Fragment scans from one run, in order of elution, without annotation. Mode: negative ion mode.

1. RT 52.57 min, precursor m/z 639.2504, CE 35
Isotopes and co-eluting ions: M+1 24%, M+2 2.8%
300.2047:8 301.1839:12 315.1439:10 323.1514:7 463.2180:100 477.2273:23

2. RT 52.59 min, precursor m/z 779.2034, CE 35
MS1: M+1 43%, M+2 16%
617.2446:9 635.3317:9 691.1081:89 717.0523:23 735.0889:100

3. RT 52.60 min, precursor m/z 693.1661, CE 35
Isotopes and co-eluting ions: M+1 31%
516.8217:12 517.4969:100 547.2689:13 616.4926:19 637.4526:12 649.4152:12 660.4428:62 661.3673:22 674.4019:17 675.3594:23

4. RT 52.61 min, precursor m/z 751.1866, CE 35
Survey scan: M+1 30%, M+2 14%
587.2579:100 605.2058:12

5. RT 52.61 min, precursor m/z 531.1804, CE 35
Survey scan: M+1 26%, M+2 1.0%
227.2172:17 228.1403:11 253.0602:100 254.0773:95 271.2730:37 272.1108:25 330.1490:7 331.2365:10 401.0822:25 402.1870:50

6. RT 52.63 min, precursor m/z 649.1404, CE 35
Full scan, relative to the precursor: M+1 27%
313.1967:18 355.1874:6 455.4094:7 473.3499:100 587.5121:6 589.3624:15 605.4763:6 607.4560:10 617.5069:6 631.4723:32

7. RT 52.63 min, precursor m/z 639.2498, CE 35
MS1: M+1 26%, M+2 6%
300.1163:5 301.1514:10 315.0267:10 463.2481:100 477.2614:20 595.3326:32

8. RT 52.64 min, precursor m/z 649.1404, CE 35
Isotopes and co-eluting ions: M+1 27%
473.3232:100 474.4411:18 491.3483:4 532.5159:5 587.4853:7 589.3771:8 614.3762:4 631.3261:17 632.4195:15

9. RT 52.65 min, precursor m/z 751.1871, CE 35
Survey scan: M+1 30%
587.2408:100 605.2691:10

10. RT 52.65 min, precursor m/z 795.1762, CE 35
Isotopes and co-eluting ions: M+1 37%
620.2925:6 621.3399:6 752.1924:39 753.2995:100 765.5424:5 778.4447:5 779.3221:11

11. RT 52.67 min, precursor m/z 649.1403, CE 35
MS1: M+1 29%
313.1763:10 473.3885:100 587.5552:6 589.3776:16 605.3260:5 607.1514:6 617.4733:5 631.3685:27

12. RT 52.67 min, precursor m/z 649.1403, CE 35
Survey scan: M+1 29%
313.1735:6 473.3276:100 474.4481:27 587.4786:6 588.5087:5 589.4697:6 590.3133:8 605.4124:7 631.3499:36 632.4028:16

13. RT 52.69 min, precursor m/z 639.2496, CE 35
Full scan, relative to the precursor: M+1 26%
271.2416:14 302.1096:14 463.1951:100 464.2280:64 477.2241:16 478.2875:14 520.4890:19 595.7745:34 596.4693:35 621.7457:21

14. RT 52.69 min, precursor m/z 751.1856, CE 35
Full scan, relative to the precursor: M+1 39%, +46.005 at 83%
587.2350:100 605.2751:10

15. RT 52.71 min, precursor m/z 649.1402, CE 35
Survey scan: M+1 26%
313.2090:6 473.3988:100 589.3600:8 605.4096:6 630.3259:9 631.3561:30

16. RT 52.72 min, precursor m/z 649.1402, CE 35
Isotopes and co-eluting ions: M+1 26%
455.3851:4 473.3671:100 474.4368:28 587.7294:5 589.6145:7 590.5533:5 605.6306:4 631.4014:25 632.4099:9

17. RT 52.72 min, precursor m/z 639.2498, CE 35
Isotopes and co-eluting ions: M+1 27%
302.1539:19 463.3008:52 464.2562:100 478.1905:12 552.2481:11 559.2129:9 578.2994:12 596.6284:44 619.3465:14 622.4482:14

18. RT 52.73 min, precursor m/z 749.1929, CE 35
284.0597:38 299.0847:100 441.2256:6 449.2754:12 473.1021:5 561.1773:22 575.2849:37 579.1376:5 593.3023:49 705.1637:21

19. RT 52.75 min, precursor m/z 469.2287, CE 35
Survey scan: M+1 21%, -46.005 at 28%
325.0974:6 423.3537:100

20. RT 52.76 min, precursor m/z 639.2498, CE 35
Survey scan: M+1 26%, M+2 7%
463.1047:20 464.1960:67 477.2642:21 478.3729:14 504.1652:13 596.4280:100 604.3777:14 618.1611:13 622.0571:18 622.7501:12

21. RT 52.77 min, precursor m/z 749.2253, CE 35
284.0425:39 299.1472:100 441.1141:7 449.2383:11 473.2059:7 561.3066:23 575.2188:39 579.2872:7 593.2179:58 705.2549:15

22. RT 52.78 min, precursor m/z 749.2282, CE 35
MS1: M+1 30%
284.1399:50 299.1353:100 341.1702:6 449.2827:11 561.1918:19 575.1999:45 579.3039:7 593.2206:65 704.7213:5 705.3272:14

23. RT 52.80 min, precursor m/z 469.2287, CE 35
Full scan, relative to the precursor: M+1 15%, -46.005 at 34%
325.2469:7 423.3441:100

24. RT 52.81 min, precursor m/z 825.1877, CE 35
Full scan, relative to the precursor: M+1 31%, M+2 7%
457.2565:17 545.2061:29 563.4654:40 648.5459:36 649.3442:27 736.8389:17 781.2217:100 792.1888:36 806.0998:59 807.1340:70

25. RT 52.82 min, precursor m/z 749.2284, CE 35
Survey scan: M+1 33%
284.0800:35 299.1216:100 449.2850:12 473.2316:7 561.2794:21 575.2236:36 579.2831:7 593.2255:52 705.2238:10

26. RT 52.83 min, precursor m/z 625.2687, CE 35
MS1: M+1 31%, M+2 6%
449.4326:7 481.2961:100 523.3586:54 537.2055:6 563.3984:10 581.4338:6

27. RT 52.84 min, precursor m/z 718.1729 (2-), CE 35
573.3293:6 673.3018:15 674.3641:100 695.9957:23 699.2975:6

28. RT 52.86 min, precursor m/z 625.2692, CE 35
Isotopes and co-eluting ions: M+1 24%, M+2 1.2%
449.4150:5 481.3407:100 523.3118:51 563.3780:10 581.3384:5

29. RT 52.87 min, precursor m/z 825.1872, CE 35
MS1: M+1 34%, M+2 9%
520.3477:30 570.2939:20 602.4540:19 663.1801:17 691.4988:31 763.4337:18 781.3551:100 792.6088:41 806.4975:32 807.5469:43

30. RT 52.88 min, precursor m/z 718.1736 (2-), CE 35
268.9432:10 545.3127:7 573.3517:10 655.2289:5 673.3427:9 674.2460:100 686.4209:5 696.1334:19 699.5024:4

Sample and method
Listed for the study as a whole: Petroselinum crispum, blank sample
Acquired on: LTQ-FT (Thermo Fisher Scientific)
Sample: treatment: cultivation shelf grown; tissue: shoot; cultivar: Paramount
Project: LC-MS analysis of parsley
